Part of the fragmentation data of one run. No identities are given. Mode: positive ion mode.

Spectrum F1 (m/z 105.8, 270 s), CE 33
# 40-100%
105.9
# 0-10%
87.9; 72.8; 86.9; 59.9; 89.0; 59.0; 57.9

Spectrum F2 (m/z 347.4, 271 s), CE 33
# 40-100%
330.3
# 10-40%
329.5

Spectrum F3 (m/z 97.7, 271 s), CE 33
# 40-100%
97.9
# 0-10%
68.8; 54.9

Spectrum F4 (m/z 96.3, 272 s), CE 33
# 40-100%
95.9
# 10-40%
95.1

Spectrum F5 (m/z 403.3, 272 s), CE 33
# 40-100%
385.4; 234.1; 357.4
# 10-40%
359.4; 358.5; 313.3; 386.3; 190.1; 384.4; 356.5

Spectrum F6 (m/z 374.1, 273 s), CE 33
# 40-100%
357.1
# 10-40%
235.1
# 0-10%
339.0; 253.0

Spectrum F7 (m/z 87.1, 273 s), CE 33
# 40-100%
86.9
# 0-10%
68.9

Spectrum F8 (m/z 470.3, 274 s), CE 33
# 40-100%
453.3

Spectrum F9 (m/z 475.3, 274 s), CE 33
# 40-100%
457.2; 431.4
# 10-40%
347.2; 439.5; 456.2; 458.5; 405.1; 429.1; 444.1; 365.6

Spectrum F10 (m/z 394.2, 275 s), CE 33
# 40-100%
377.0; 209.1
# 10-40%
191.1

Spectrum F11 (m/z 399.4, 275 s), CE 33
# 40-100%
381.2; 339.4; 325.2
# 10-40%
309.3; 382.4; 340.5; 363.1; 384.2; 380.3; 342.1

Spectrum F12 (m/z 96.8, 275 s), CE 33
# 40-100%
95.9; 96.9

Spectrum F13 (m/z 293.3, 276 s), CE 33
# 40-100%
219.2
# 10-40%
220.2
# 0-10%
217.2; 275.1

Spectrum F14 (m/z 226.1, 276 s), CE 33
# 40-100%
209.1

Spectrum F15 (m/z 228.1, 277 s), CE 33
# 40-100%
210.2
# 0-10%
211.2

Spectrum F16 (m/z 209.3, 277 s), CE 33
# 40-100%
134.0; 135.0
# 10-40%
135.9; 132.9

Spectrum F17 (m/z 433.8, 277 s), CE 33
# 40-100%
415.4; 416.5
# 10-40%
397.4; 387.3; 389.7; 400.9; 414.5; 417.2; 292.4; 377.0

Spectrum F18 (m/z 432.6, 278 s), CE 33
# 40-100%
415.3
# 10-40%
387.4; 386.3; 401.2; 413.4; 385.3; 414.3; 306.4; 256.2; 351.8

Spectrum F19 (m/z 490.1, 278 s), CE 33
# 40-100%
473.2

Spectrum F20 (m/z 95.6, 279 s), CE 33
# 40-100%
95.8
# 0-10%
66.9

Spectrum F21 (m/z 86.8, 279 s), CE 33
# 40-100%
87.0; 85.9

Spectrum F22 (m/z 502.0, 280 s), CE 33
# 40-100%
287.3; 269.2; 449.3
# 10-40%
484.3; 431.5; 259.3
# 0-10%
413.2; 213.2; 305.3; 483.7

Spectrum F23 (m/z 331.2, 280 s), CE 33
# 40-100%
314.2; 313.3; 312.5
# 10-40%
257.1; 295.3; 298.2
# 0-10%
285.1; 267.4; 299.1; 265.3

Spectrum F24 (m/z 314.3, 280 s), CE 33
# 40-100%
192.1; 135.1; 193.1
# 10-40%
134.1
# 0-10%
133.0; 282.3; 194.1

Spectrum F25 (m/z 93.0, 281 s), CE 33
# 40-100%
93.0
# 0-10%
60.8

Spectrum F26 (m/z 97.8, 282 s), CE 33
# 40-100%
98.0
# 0-10%
68.8; 54.8; 95.0

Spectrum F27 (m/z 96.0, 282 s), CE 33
# 40-100%
95.9
# 10-40%
94.9

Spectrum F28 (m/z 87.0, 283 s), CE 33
# 40-100%
86.9
# 0-10%
69.0

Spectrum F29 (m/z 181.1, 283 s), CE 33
# 40-100%
134.0; 133.0
# 10-40%
135.0; 163.0
# 0-10%
162.1; 148.9; 132.0

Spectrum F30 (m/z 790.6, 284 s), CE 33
# 40-100%
605.6

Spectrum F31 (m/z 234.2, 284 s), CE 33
# 40-100%
217.0

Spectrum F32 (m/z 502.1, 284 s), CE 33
# 40-100%
287.2
# 10-40%
269.3; 305.2; 449.3
# 0-10%
466.5; 484.4; 229.1; 259.1; 483.4

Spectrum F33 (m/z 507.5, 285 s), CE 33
# 40-100%
327.2
# 10-40%
329.3; 489.4; 203.1; 328.3; 460.5; 461.5
# 0-10%
309.4; 330.3; 490.4

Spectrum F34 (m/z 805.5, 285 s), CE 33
# 40-100%
643.3; 773.5; 611.5
# 10-40%
772.8

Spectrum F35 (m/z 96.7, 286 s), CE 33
# 40-100%
95.8; 96.9

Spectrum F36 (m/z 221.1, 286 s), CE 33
# 40-100%
203.1; 202.5; 204.1
# 10-40%
221.0; 175.5; 189.1; 161.0; 163.1; 178.0
# 0-10%
183.3

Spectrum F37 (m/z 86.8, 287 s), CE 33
# 40-100%
86.9
# 0-10%
69.0

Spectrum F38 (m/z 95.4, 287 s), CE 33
# 40-100%
66.9; 63.1
# 10-40%
77.0; 93.0

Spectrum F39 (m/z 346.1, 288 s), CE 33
# 40-100%
172.9; 293.2; 275.2
# 10-40%
311.3; 155.1; 212.9; 310.7
# 0-10%
328.2; 329.2

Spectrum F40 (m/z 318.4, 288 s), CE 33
# 40-100%
256.3
# 10-40%
257.4; 300.4

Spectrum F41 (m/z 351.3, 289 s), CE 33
# 40-100%
333.4; 281.2
# 10-40%
235.2; 334.4; 253.2
# 0-10%
315.3; 282.1

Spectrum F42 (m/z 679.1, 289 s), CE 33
# 40-100%
351.3
# 0-10%
661.6; 333.2

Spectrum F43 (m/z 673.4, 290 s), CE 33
# 40-100%
511.6; 656.5; 655.3; 527.6; 493.3
# 10-40%
636.7; 641.2; 477.8; 347.2; 654.5

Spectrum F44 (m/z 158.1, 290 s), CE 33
# 40-100%
158.1; 101.9
# 0-10%
116.0

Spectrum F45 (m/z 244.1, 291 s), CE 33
# 40-100%
226.2

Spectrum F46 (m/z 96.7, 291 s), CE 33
# 40-100%
95.8; 96.9

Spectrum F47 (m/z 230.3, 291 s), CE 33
# 40-100%
212.3
# 10-40%
213.2

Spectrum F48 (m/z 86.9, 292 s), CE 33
# 40-100%
86.9
# 0-10%
68.9

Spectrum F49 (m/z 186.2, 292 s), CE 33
# 40-100%
70.9; 56.9; 85.0
# 10-40%
169.1; 167.0; 168.0; 110.0; 98.9
# 0-10%
154.0; 153.0

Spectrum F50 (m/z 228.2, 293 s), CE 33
# 40-100%
193.1; 211.1; 175.1; 210.2

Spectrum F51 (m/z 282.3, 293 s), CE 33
# 40-100%
250.2
# 10-40%
251.3

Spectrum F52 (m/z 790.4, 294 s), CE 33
# 40-100%
605.6

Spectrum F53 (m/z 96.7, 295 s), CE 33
# 40-100%
95.9; 96.8

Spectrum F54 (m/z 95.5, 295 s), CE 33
# 40-100%
96.0; 94.9

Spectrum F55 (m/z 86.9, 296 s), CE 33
# 40-100%
86.9; 85.8

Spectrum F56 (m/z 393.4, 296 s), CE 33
# 40-100%
361.4
# 10-40%
362.4

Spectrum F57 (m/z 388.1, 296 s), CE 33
# 40-100%
281.0; 263.1; 369.3
# 10-40%
265.1; 126.8; 119.0; 233.1; 241.2; 144.9; 269.1

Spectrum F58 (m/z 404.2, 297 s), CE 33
# 40-100%
387.2

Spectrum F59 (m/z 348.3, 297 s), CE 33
# 40-100%
212.9
# 10-40%
295.1; 195.1
# 0-10%
313.3

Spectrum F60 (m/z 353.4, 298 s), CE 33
# 40-100%
325.3; 335.2
# 10-40%
326.3; 324.6; 235.2; 336.4
# 0-10%
317.2; 253.2; 318.3

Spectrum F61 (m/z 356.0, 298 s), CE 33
# 40-100%
320.2; 197.2
# 10-40%
338.1; 337.2; 327.2; 321.3; 195.1; 319.5; 339.3; 219.2

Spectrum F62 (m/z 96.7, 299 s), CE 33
# 40-100%
95.9; 96.9

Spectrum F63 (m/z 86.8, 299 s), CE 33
# 40-100%
86.9; 85.9

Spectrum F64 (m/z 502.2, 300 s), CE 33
# 40-100%
305.2; 287.3
# 10-40%
269.2; 449.2
# 0-10%
467.5; 466.7; 483.5; 229.4; 431.4

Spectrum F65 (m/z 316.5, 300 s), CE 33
# 40-100%
105.9; 298.4
# 10-40%
299.4; 280.4
# 0-10%
261.2; 256.1; 297.3; 245.1

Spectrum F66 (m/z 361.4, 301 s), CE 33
# 40-100%
219.2; 343.3
# 10-40%
344.4
# 0-10%
220.2; 315.2

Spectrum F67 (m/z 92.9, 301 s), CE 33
# 40-100%
92.9
# 0-10%
60.9; 74.9; 73.8; 76.9; 64.9

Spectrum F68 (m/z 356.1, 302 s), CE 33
# 40-100%
197.0; 338.0
# 10-40%
303.2; 321.2; 195.1
# 0-10%
161.1

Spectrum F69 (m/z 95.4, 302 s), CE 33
# 40-100%
94.9

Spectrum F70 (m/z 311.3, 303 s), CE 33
# 40-100%
293.1; 255.0
# 10-40%
237.1

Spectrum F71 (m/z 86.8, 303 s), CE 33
# 40-100%
86.9
# 0-10%
69.0

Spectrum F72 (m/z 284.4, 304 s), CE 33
# 40-100%
265.3; 267.2
# 10-40%
216.9; 266.2; 251.2; 85.0; 227.1; 268.5; 233.2; 247.2

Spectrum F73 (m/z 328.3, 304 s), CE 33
# 40-100%
275.2; 293.2
# 10-40%
292.6
# 0-10%
257.3

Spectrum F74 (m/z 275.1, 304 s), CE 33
# 40-100%
257.2
# 10-40%
239.2; 173.1; 213.1; 119.0; 159.1
# 0-10%
137.1; 123.1; 201.0; 217.3

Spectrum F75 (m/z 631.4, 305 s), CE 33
# 40-100%
469.3
# 10-40%
470.4
# 0-10%
381.2

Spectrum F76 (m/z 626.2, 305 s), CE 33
# 40-100%
428.9
# 10-40%
341.0
# 0-10%
464.1; 239.1; 253.2

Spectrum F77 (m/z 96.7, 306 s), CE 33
# 40-100%
95.9
# 10-40%
96.9

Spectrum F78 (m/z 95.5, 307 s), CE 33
# 40-100%
95.0

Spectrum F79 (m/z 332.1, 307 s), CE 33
# 40-100%
314.9
# 10-40%
149.0

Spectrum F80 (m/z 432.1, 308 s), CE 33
# 40-100%
415.2

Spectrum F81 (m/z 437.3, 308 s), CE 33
# 40-100%
303.2
# 10-40%
419.0; 304.3; 407.3
# 0-10%
377.0; 209.1; 420.2

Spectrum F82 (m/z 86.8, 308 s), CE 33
# 40-100%
86.9
# 10-40%
85.9

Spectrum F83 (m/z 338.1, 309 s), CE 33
# 40-100%
319.2; 305.1
# 10-40%
320.2; 291.3; 301.4; 322.9; 321.3; 303.5; 292.4; 306.3

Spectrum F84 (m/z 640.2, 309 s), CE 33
# 40-100%
443.1
# 10-40%
442.4; 355.1; 340.9
# 0-10%
253.0

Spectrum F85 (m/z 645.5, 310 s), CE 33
# 40-100%
483.3
# 10-40%
484.3

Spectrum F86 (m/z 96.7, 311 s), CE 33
# 40-100%
95.9
# 10-40%
96.9

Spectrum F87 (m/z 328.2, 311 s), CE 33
# 40-100%
275.2
# 10-40%
293.2; 172.9; 155.0; 239.3; 257.3
# 0-10%
235.2; 171.1; 310.3; 311.1

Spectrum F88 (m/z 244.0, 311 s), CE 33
# 40-100%
191.0
# 10-40%
225.7; 153.0; 208.0
# 0-10%
209.2; 227.1

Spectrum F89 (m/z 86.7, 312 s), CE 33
# 40-100%
86.9
# 10-40%
85.9

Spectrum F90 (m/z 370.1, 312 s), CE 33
# 40-100%
303.2
# 10-40%
196.9; 334.4
# 0-10%
338.2; 195.1; 285.3; 321.3; 161.1; 337.5

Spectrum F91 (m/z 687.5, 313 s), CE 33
# 40-100%
483.4
# 10-40%
484.4
# 0-10%
381.3

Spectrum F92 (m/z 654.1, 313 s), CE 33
# 40-100%
457.1
# 10-40%
355.1; 456.4; 253.0
# 0-10%
354.4

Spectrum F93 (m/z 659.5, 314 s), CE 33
# 40-100%
497.4
# 10-40%
498.5
# 0-10%
395.2

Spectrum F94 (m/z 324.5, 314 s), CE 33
# 40-100%
306.4
# 10-40%
305.4; 99.9; 288.3; 287.3
# 0-10%
221.2; 286.4; 307.5; 280.3; 113.0

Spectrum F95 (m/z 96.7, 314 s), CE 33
# 40-100%
97.0
# 0-10%
69.0

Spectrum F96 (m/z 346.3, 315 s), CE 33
# 40-100%
329.5; 327.4; 328.9; 346.5
# 10-40%
223.1; 271.4; 308.7; 198.9; 311.3; 314.2

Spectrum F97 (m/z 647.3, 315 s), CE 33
# 40-100%
324.3; 323.3
# 0-10%
322.2; 465.4

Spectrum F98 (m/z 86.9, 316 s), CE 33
# 40-100%
86.9
# 10-40%
86.0

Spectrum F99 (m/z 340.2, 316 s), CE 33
# 40-100%
322.2; 287.2; 261.1
# 10-40%
243.3; 269.3; 203.1; 305.3
# 0-10%
304.4; 229.3; 177.2

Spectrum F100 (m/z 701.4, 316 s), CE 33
# 40-100%
497.4
# 10-40%
498.5; 395.3

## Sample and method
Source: Nicotiana tabacum
Run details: method: LC-MS positive ion mode, Thermo LTQ; strain: White Burley; material: leaf
Dataset: M-CMV infected Nicotiana tabacum
